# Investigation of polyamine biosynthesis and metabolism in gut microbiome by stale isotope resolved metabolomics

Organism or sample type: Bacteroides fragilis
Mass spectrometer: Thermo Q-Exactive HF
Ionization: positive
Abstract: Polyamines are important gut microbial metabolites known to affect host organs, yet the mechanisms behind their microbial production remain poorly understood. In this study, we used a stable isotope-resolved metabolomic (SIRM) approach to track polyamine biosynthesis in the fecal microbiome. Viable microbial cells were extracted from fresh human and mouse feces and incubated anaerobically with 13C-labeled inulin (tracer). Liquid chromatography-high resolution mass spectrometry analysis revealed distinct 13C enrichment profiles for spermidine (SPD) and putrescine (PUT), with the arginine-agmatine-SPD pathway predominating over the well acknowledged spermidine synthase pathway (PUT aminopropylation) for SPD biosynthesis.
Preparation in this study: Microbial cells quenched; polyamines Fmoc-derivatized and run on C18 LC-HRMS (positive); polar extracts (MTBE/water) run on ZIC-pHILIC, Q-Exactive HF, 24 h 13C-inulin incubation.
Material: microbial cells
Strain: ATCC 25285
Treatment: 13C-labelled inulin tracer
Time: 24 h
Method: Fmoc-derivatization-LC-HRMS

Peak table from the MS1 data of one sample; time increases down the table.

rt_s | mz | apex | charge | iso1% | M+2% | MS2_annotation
621 | 252.2324 | 9.8e6 | 1 | 18 | 7 | C16H30NO+
621 | 99.5316 | 8.8e6 | - | - | - |
623 | 132.1021 | 8.4e6 | - | - | - |
626 | 90.5264 | 8.8e6 | - | - | - |
634 | 383.1756 | 2.2e7 | 1 | 27 | 3 | C25H23N2O2+
634 | 121.0651 | 1.7e7 | - | - | - |
634 | 427.1655 | 1.5e7 | 1 | 26 | 5 | C26H22N2O4 [M+H]+
634 | 144.0809 | 8.8e6 | 1 | 10 | - | C10H10N+
637 | 90.5264 | 8.5e6 | - | - | - |
641 | 116.0709 | 9.2e6 | 1 | 6 | - |
646 | 272.2585 | 1.7e7 | 1 | 19 | 15 | C16H34NO2+
654 | 563.2542 | 1.6e7 | 1 | 40 | 8 |
658 | 760.3163 | 1.6e7 | - | - | - |
660 | 591.2490 | 2.8e7 | 1 | 41 | - |
660 | 212.0727 | 8.3e6 | 1 | 6 | - |
663 | 179.0856 | 2.9e8 | 1 | 16 | 1 |
663 | 105.0703 | 1.9e8 | 1 | 8 | - |
663 | 166.0864 | 1.5e8 | 1 | 10 | - | C9H12NO2+
663 | 600.2129 | 1.4e8 | 1 | 40 | 9 |
663 | 431.3117 | 1.7e7 | 1 | 26 | 9 | C22H43N2O6+
663 | 118.0654 | 1.5e7 | 1 | 7 | - |
663 | 178.0778 | 1.2e7 | 1 | 13 | - |
663 | 382.1204 | 9.7e6 | 1 | 27 | 5 |
663 | 103.0547 | 8.4e6 | 1 | 9 | - |
663 | 363.1380 | 8.4e6 | 2 | 56 | - |
663 | 344.1646 | 6.7e7 | 1 | 26 | 3 |
663 | 366.1466 | 4.9e7 | 1 | 25 | 3 |
663 | 687.3216 | 3.3e7 | 1 | 50 | 16 |
666 | 239.1642 | 1.3e7 | 1 | 17 | 13 | C14H23O3+
670 | 166.0864 | 4.8e7 | - | - | - | C9H12NO2+
679 | 427.1654 | 1.2e7 | 1 | 29 | 5 | C26H22N2O4 [M+H]+
679 | 121.0651 | 1.1e7 | 1 | 9 | - | C8H9O+
680 | 132.1020 | 3.1e7 | 1 | 7 | 1 | C6H14NO2+
683 | 568.4572 | 5.2e7 | 1 | 36 | 8 |
683 | 105.0703 | 9.4e6 | - | - | - |
685 | 556.2232 | 1.6e7 | 1 | 35 | 8 |
686 | 149.0234 | 1.3e7 | - | - | - |
690 | 359.2944 | 1.3e7 | 1 | 30 | 4 | Lithocholic acid, C24H40O3 [M+H-H2O]+
691 | 130.0864 | 1.2e7 | 1 | 6 | - | C6H12NO2+
694 | 149.0233 | 3.2e8 | 1 | 9 | 1 |
694 | 279.1591 | 1.6e8 | 1 | 18 | 2 |
694 | 205.0860 | 5.1e7 | 1 | 13 | 1 |
694 | 301.1410 | 2.7e7 | 1 | 17 | 2 |
704 | 533.2430 | 5.8e8 | 1 | 38 | 8 | C34H33N2O4+
704 | 179.0855 | 9.8e7 | 1 | 15 | 1 |
704 | 337.1545 | 5.0e7 | 1 | 21 | - |
704 | 311.1752 | 4.3e7 | 1 | 22 | 2 |
704 | 115.0868 | 2.5e7 | - | - | - |
704 | 555.2254 | 2.4e7 | - | - | - |
704 | 178.0777 | 1.2e7 | 1 | 6 | - |
706 | 115.0869 | 1.9e7 | - | - | - | C5H11N2O+
709 | 556.2230 | 3.0e8 | 1 | 39 | 8 |
710 | 253.1798 | 2.4e7 | 1 | 19 | 21 |
718 | 129.1025 | 1.2e7 | - | - | - | C6H13N2O+
720 | 547.2586 | 6.6e8 | 1 | 40 | 8 |
720 | 569.2411 | 2.3e7 | 1 | 43 | 9 |
720 | 325.1910 | 3.6e7 | 1 | 23 | - | C20H25N2O2+
720 | 351.1703 | 2.4e7 | 1 | 21 | 3 |
720 | 129.1024 | 2.0e7 | 1 | 8 | - | C6H13N2O+
727 | 310.2740 | 9.9e6 | - | - | - | C19H36NO2+
727 | 129.1024 | 1.4e7 | - | - | - | C6H13N2O+
731 | 441.3727 | 1.7e7 | 1 | 32 | 5 | C30H49O2+
731 | 129.1024 | 1.1e7 | - | - | - | C6H13N2O+
733 | 124.0871 | 9.8e6 | 1 | 8 | - | C6H10N3+
737 | 403.2326 | 9.8e7 | 1 | 24 | 4 |
738 | 425.2145 | 2.5e7 | 1 | 23 | 4 |
738 | 329.1595 | 2.1e7 | 1 | 18 | 3 | C16H25O7+
741 | 267.1955 | 1.7e7 | 1 | 19 | - | C16H27O3+
746 | 485.2899 | 3.1e7 | 1 | 31 | 6 | C29H41O6+
746 | 336.3261 | 1.3e7 | 1 | 25 | 2 | C22H42NO+
746 | 502.3164 | 1.0e7 | 1 | 31 | 7 |
750 | 280.2635 | 4.5e7 | 1 | 20 | - |
755 | 439.3031 | 3.3e7 | 1 | 25 | 4 |
755 | 399.3105 | 3.2e7 | 1 | 25 | 4 |
755 | 357.2999 | 2.9e7 | 1 | 24 | 3 | C21H41O4+
755 | 663.4536 | 2.0e7 | 1 | 44 | 12 |
755 | 339.2895 | 1.3e7 | 1 | 23 | 3 | C21H40O4 [M+H-H2O]+
755 | 540.5352 | 8.3e6 | 1 | 33 | 7 |
756 | 533.2437 | 2.4e7 | 1 | 36 | 8 | C34H33N2O4+
761 | 251.0469 | 1.9e7 | 1 | 13 | - |
770 | 352.3394 | 1.5e7 | 1 | 25 | 3 |
770 | 352.3212 | 1.2e7 | 1 | 22 | 2 |
772 | 599.2541 | 2.1e7 | 1 | 43 | 10 |
773 | 582.2275 | 1.7e7 | 1 | 40 | 9 |
773 | 208.0605 | 9.4e6 | 1 | 11 | - |
773 | 404.1493 | 9.1e6 | 1 | 28 | 5 |
786 | 294.2792 | 5.4e7 | 1 | 23 | 15 | C19H36NO+
795 | 124.0871 | 1.3e7 | - | - | - | C6H10N3+
798 | 281.2112 | 8.3e6 | 1 | 21 | 24 |
800 | 256.2634 | 1.1e8 | 1 | 17 | 2 |
800 | 283.2632 | 1.1e7 | 1 | 22 | 3 |
801 | 637.3053 | 3.5e7 | 1 | 35 | 8 |
803 | 149.0234 | 3.6e7 | - | - | - |
803 | 124.0872 | 1.6e7 | 1 | 6 | - | C6H10N3+
803 | 83.0610 | 1.1e7 | 1 | 4 | - |
810 | 149.0233 | 1.4e8 | - | - | - |
812 | 150.0267 | 1.3e7 | 1 | 4 | - |
815 | 124.0872 | 1.6e7 | - | - | - | C6H10N3+
817 | 414.2697 | 1.6e7 | 1 | 14 | - |
818 | 803.5431 | 1.3e7 | 1 | 53 | - |
818 | 124.0872 | 1.2e7 | - | - | - | C6H10N3+
819 | 413.2663 | 6.2e7 | - | - | - |
819 | 429.2403 | 1.9e7 | 1 | 27 | - |
820 | 391.2839 | 6.5e8 | 1 | 27 | 4 |
820 | 282.2792 | 2.4e8 | 1 | 19 | 2 |
820 | 149.0234 | 1.9e8 | 1 | 9 | - |
820 | 279.1592 | 3.3e7 | 1 | 18 | - |
820 | 381.3000 | 1.5e7 | 1 | 25 | 4 |
820 | 481.3138 | 1.2e7 | 1 | 27 | 6 |
820 | 167.0340 | 1.2e7 | 1 | 9 | - |
820 | 441.3212 | 1.1e7 | 1 | 33 | 7 |
822 | 83.0610 | 9.6e6 | - | - | - |
824 | 149.0234 | 1.5e8 | - | - | - |
827 | 331.2844 | 2.0e7 | - | - | - |
827 | 313.2738 | 1.7e7 | - | - | - |
834 | 123.0793 | 8.8e6 | 1 | 8 | - |
838 | 124.0872 | 1.5e7 | - | - | - | C6H10N3+
838 | 83.0610 | 1.1e7 | - | - | - |
843 | 312.3261 | 1.4e7 | 1 | 23 | 2 |
847 | 83.0610 | 9.2e6 | - | - | - |
848 | 124.0872 | 1.3e7 | - | - | - | C6H10N3+
851 | 124.0871 | 1.9e7 | - | - | - | C6H10N3+
851 | 123.0793 | 1.3e7 | 1 | 7 | - |
855 | 83.0610 | 1.2e7 | - | - | - |
860 | 226.1801 | 3.2e7 | 1 | 16 | - | C13H24NO2+
860 | 228.1958 | 1.3e7 | - | - | - |
860 | 408.3081 | 9.4e6 | - | - | - |
860 | 360.3234 | 8.9e6 | 1 | 29 | - |
861 | 124.0871 | 1.2e7 | - | - | - | C6H10N3+
862 | 547.2591 | 8.1e7 | 1 | 35 | 7 |
862 | 533.2434 | 1.8e7 | 1 | 45 | - |
862 | 179.0855 | 1.2e7 | 1 | 15 | - |
862 | 569.2409 | 1.1e7 | 1 | 36 | - |
865 | 338.3412 | 2.0e9 | 1 | 25 | 3 | FA 22:1 amide, C22H43NO [M+H]+
865 | 675.6759 | 2.8e8 | 1 | 49 | 12 | C44H87N2O2+
865 | 321.3152 | 2.6e7 | - | - | - |
867 | 338.3657 | 1.3e7 | 1 | 26 | - |
868 | 685.4353 | 9.4e6 | 1 | 50 | 14 |
868 | 124.0871 | 2.1e7 | - | - | - | C6H10N3+
870 | 83.0610 | 1.0e7 | - | - | - |
875 | 124.0871 | 1.4e7 | - | - | - | C6H10N3+
880 | 124.0871 | 1.7e7 | - | - | - | C6H10N3+
882 | 83.0610 | 1.0e7 | 1 | 7 | - |
886 | 228.1959 | 3.2e7 | 1 | 14 | - | C13H26NO2+
886 | 226.1802 | 2.4e7 | 1 | 13 | - |
886 | 244.1908 | 2.2e7 | 1 | 15 | 1 | C13H26NO3+
886 | 408.3083 | 9.8e6 | 1 | 20 | - |
886 | 663.4537 | 2.0e7 | - | - | - |
893 | 214.2166 | 5.2e7 | 1 | 14 | 7 |
893 | 384.3473 | 2.2e7 | 1 | 25 | - |
893 | 436.2848 | 1.4e7 | 1 | 30 | - | C28H38NO3+
893 | 458.2668 | 9.2e6 | - | - | - |
893 | 459.3023 | 8.5e6 | 1 | 31 | 7 |
894 | 179.0856 | 1.3e7 | 1 | 16 | 2 |
896 | 124.0872 | 1.3e7 | - | - | - | C6H10N3+
896 | 83.0610 | 9.8e6 | - | - | - |
899 | 352.3395 | 2.5e7 | 1 | 25 | - |
899 | 542.5145 | 1.7e7 | 1 | 36 | 24 |
899 | 406.3293 | 1.3e7 | 1 | 25 | 4 |
899 | 664.4571 | 8.9e6 | - | - | - |
907 | 83.0610 | 9.3e6 | - | - | - |
913 | 124.0871 | 1.7e7 | 1 | 7 | - | C6H10N3+
913 | 83.0610 | 1.1e7 | 1 | 5 | - |
922 | 124.0872 | 1.3e7 | 1 | 7 | - | C6H10N3+
922 | 83.0610 | 9.7e6 | - | - | - |
931 | 83.0610 | 8.5e6 | - | - | - |
932 | 284.2947 | 1.1e8 | - | - | - |
934 | 285.2982 | 2.1e7 | 1 | 9 | - |
939 | 83.0610 | 1.2e7 | - | - | - |
948 | 124.0872 | 1.9e7 | - | - | - | C6H10N3+
949 | 83.0610 | 1.7e7 | - | - | - |
950 | 310.3105 | 4.5e7 | 1 | 22 | 2 |
956 | 450.3004 | 2.4e7 | 1 | 33 | 10 | C29H40NO3+
958 | 228.2323 | 9.8e7 | 1 | 16 | - |
958 | 472.2824 | 2.1e7 | 1 | 32 | 9 |
958 | 179.0856 | 1.9e7 | 1 | 16 | 1 |
958 | 467.3271 | 1.1e7 | 1 | 30 | 9 | C29H43N2O3+
958 | 272.2221 | 1.1e7 | 1 | 15 | 5 | C15H30NO3+
958 | 488.2563 | 9.6e6 | 1 | 35 | - |
965 | 83.0610 | 1.8e7 | 1 | 5 | - |
966 | 359.3156 | 9.6e6 | 1 | 25 | 4 | MG 18:0, C21H42O4 [M+H]+
970 | 340.3576 | 1.6e7 | 1 | 24 | - |
973 | 111.0206 | 8.5e6 | - | - | - |
981 | 83.0610 | 1.3e7 | - | - | - |
982 | 336.3261 | 2.5e7 | 1 | 24 | 2 |
984 | 366.3732 | 1.6e7 | - | - | - |
988 | 83.0610 | 1.0e7 | - | - | - |
995 | 82.5377 | 1.2e7 | - | - | - |
999 | 90.5264 | 4.4e7 | - | - | - |
1001 | 82.5377 | 3.5e7 | 1 | 1 | - |
1001 | 94.0456 | 3.1e7 | - | - | - |
1001 | 123.0406 | 2.0e7 | 1 | 4 | 15 |
1001 | 151.0354 | 9.8e6 | 1 | 13 | 16 |
1002 | 125.9865 | 6.1e7 | - | - | - |
1002 | 143.9970 | 2.4e7 | - | - | - |
1002 | 97.9918 | 1.1e7 | - | - | - |
1003 | 84.9603 | 2.5e7 | - | - | - |
1004 | 111.0395 | 4.8e7 | - | - | - |
1004 | 81.5212 | 3.6e7 | - | - | - |
1004 | 94.0456 | 2.8e7 | - | - | - |
